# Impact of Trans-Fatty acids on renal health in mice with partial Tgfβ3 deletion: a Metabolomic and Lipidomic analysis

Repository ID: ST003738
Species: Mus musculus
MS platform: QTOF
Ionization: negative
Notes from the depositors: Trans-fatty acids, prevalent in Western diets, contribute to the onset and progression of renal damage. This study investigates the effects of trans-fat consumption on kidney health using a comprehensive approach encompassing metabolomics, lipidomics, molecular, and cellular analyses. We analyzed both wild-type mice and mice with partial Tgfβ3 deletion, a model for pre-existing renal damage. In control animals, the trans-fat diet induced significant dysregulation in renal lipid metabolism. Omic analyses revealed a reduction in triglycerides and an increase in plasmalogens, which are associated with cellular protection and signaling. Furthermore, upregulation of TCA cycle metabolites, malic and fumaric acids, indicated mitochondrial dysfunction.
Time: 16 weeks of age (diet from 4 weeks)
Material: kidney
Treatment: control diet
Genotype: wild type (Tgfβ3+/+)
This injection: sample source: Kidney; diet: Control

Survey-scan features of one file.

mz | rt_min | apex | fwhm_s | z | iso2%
148.948 | 28.76 | 1.0e3 | 20 | - | -
406.861 | 28.78 | 3.7e3 | 700 | - | -
262.912 | 28.78 | 1.2e3 | 44 | - | -
61.989 | 28.81 | 1.1e3 | 40 | - | -
257.919 | 28.83 | 1.2e3 | 24 | - | -
962.135 | 28.83 | 1.1e3 | 170 | - | -
688.762 | 28.83 | 1.0e3 | 130 | - | -
336.877 | 28.85 | 2.3e3 | 15 | - | -
70.999 | 28.85 | 2.1e3 | 31 | - | -
151.893 | 28.85 | 1.0e3 | 20 | - | -
474.191 | 28.86 | 1.1e3 | 17 | - | -
534.808 | 28.86 | 9.7e2 | 13 | - | -
188.947 | 28.88 | 1.7e3 | 17 | - | -
97.946 | 28.88 | 9.8e2 | 12 | - | -
236.928 | 28.90 | 1.3e3 | 74 | - | -
476.832 | 28.90 | 1.0e3 | 11 | - | -
84.939 | 28.90 | 9.7e2 | 11 | - | -
455.792 | 28.93 | 1.3e3 | 225 | - | -
119.932 | 28.93 | 1.1e3 | 18 | - | -
520.908 | 28.93 | 9.7e2 | 75 | - | -
236.944 | 28.93 | 9.6e2 | 9 | - | -
295.990 | 28.95 | 1.5e3 | 74 | - | -
233.945 | 28.95 | 1.1e3 | 22 | - | -
239.948 | 28.95 | 1.0e3 | 32 | - | -
196.920 | 28.96 | 9.8e2 | 9 | - | -
478.824 | 28.96 | 9.7e2 | 50 | - | -
166.867 | 28.98 | 1.0e3 | 7 | - | -
266.151 | 28.98 | 9.6e2 | 13 | - | -
162.933 | 29.00 | 1.2e3 | 9 | - | -
552.797 | 29.00 | 1.1e3 | 18 | - | -
216.871 | 29.01 | 1.1e3 | 61 | - | -
556.815 | 29.01 | 1.0e3 | 10 | - | -
178.992 | 29.03 | 1.0e3 | 12 | - | -
337.869 | 29.03 | 9.8e2 | 14 | - | -
305.877 | 29.05 | 1.1e3 | 10 | - | -
303.913 | 29.05 | 1.1e3 | 47 | - | -
297.827 | 29.05 | 1.0e3 | 22 | - | -
393.896 | 29.05 | 1.0e3 | 26 | - | -
219.951 | 29.06 | 1.5e3 | 14 | - | -
201.893 | 29.06 | 1.2e3 | 30 | - | -
311.961 | 29.06 | 9.8e2 | 16 | - | -
731.050 | 29.08 | 1.0e3 | 47 | - | -
953.106 | 29.08 | 9.6e2 | 113 | - | -
448.975 | 29.08 | 9.6e2 | 21 | - | -
94.995 | 29.10 | 1.3e3 | 50 | - | -
474.191 | 29.10 | 1.1e3 | 7 | - | -
255.940 | 29.10 | 1.1e3 | 51 | - | -
290.934 | 29.10 | 1.0e3 | 46 | - | -
308.905 | 29.11 | 1.0e3 | 28 | - | -
394.976 | 29.11 | 1.0e3 | 26 | - | -
236.942 | 29.11 | 1.0e3 | 8 | - | -
91.022 | 29.11 | 9.7e2 | 28 | - | -
219.966 | 29.13 | 2.1e3 | 347 | - | -
232.892 | 29.13 | 1.1e3 | 36 | - | -
342.849 | 29.16 | 1.3e3 | 45 | - | -
1049.934 | 29.18 | 1.1e3 | 178 | - | -
325.904 | 29.20 | 1.0e3 | 42 | - | -
56.964 | 29.20 | 1.0e3 | 18 | - | -
308.860 | 29.21 | 1.8e3 | 498 | - | -
258.983 | 29.21 | 1.4e3 | 17 | - | -
392.883 | 29.21 | 1.2e3 | 34 | - | -
478.823 | 29.23 | 9.7e2 | 45 | - | -
344.862 | 29.26 | 1.0e3 | 22 | - | -
602.794 | 29.28 | 1.2e3 | 38 | - | -
732.047 | 29.28 | 1.1e3 | 174 | - | -
216.871 | 29.28 | 1.1e3 | 10 | - | -
439.890 | 29.28 | 1.0e3 | 108 | - | -
94.917 | 29.30 | 2.8e3 | 494 | - | -
201.893 | 29.30 | 1.2e3 | 41 | - | -
257.922 | 29.30 | 1.1e3 | 10 | - | -
412.892 | 29.30 | 9.9e2 | 7 | - | -
339.875 | 29.31 | 1.6e3 | 530 | - | -
291.883 | 29.31 | 1.2e3 | 60 | - | -
236.948 | 29.31 | 1.1e3 | 17 | - | -
350.862 | 29.33 | 1.3e3 | 13 | - | -
824.944 | 29.33 | 1.1e3 | 40 | - | -
184.921 | 29.35 | 9.6e2 | 31 | - | -
205.985 | 29.36 | 1.1e3 | 39 | - | -
398.912 | 29.36 | 9.9e2 | 18 | - | -
178.977 | 29.40 | 1.6e3 | 23 | - | -
330.896 | 29.40 | 1.3e3 | 114 | - | -
278.908 | 29.40 | 1.1e3 | 46 | - | -
216.870 | 29.40 | 1.1e3 | 5 | - | -
166.866 | 29.41 | 1.1e3 | 55 | - | -
342.845 | 29.41 | 1.0e3 | 15 | - | -
508.874 | 29.41 | 9.7e2 | 33 | - | -
166.923 | 29.43 | 1.5e3 | 67 | - | -
61.989 | 29.43 | 1.1e3 | 30 | - | -
297.828 | 29.43 | 1.1e3 | 43 | - | -
303.915 | 29.43 | 1.0e3 | 21 | - | -
788.945 | 29.43 | 1.0e3 | 72 | - | -
148.952 | 29.45 | 1.2e3 | 10 | - | -
306.861 | 29.45 | 1.1e3 | 46 | - | -
217.952 | 29.45 | 1.0e3 | 9 | - | -
324.889 | 29.46 | 2.6e3 | 343 | - | -
376.949 | 29.46 | 1.4e3 | 23 | - | -
225.915 | 29.46 | 1.4e3 | 230 | - | -
225.897 | 29.46 | 1.3e3 | 466 | - | -
229.917 | 29.46 | 1.1e3 | 75 | - | -
141.889 | 29.46 | 9.9e2 | 10 | - | -
